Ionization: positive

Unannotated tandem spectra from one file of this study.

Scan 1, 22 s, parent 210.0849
210.085 100
143.072 13

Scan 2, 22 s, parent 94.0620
47.053 100
94.062 16

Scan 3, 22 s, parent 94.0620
47.053 100
94.062 15

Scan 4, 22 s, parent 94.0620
47.053 100
94.062 54

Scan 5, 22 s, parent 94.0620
47.053 100
94.062 50

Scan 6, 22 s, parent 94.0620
47.053 100
94.062 50

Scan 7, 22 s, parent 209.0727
209.073 100
147.045 1

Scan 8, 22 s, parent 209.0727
209.073 100
209.115 6

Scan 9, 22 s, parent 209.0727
209.073 100
209.115 9

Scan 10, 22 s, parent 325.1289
137.030 100
211.089 22
139.031 7

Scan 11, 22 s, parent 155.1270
90.095 100
137.104 97
155.127 67
109.063 52
138.049 35
60.057 23
107.066 9
63.017 8
77.027 7

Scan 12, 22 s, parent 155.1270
90.095 100
137.104 96
155.127 61

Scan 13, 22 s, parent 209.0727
209.073 100
147.045 1

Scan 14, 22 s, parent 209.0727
209.073 100
209.114 3

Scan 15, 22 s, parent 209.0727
209.073 100
209.115 7

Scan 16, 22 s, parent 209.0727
209.073 100
209.111 11

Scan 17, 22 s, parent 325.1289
202.078 100
115.048 40
211.088 38
209.073 29
137.030 13
203.081 13
122.084 13
251.071 8
154.074 5
325.129 4

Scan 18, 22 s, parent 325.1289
137.030 100
211.088 24
139.030 7

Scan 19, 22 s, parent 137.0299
137.030 100
90.095 6
118.943 2
90.948 1
74.953 1

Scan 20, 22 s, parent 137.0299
137.030 100
90.095 5

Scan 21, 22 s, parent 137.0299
137.030 100
90.095 19

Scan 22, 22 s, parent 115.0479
115.048 100
98.021 4
97.024 4
70.042 2
97.036 1

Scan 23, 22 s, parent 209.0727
209.073 100
209.111 11

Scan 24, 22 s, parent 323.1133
202.078 100
211.088 32
115.048 31
209.073 26
141.047 23
137.030 10
122.084 9
203.081 7
251.071 7
154.074 4

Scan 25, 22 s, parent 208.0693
208.069 100

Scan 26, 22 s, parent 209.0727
209.073 100
147.044 1

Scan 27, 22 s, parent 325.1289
137.030 100
211.089 18

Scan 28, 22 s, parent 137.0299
137.030 100
90.095 30
118.943 5
90.948 5
74.953 3
56.942 3

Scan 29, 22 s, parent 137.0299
137.030 100
90.095 27

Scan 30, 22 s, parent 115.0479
115.048 100
98.021 4
97.024 4
70.042 3
97.037 1
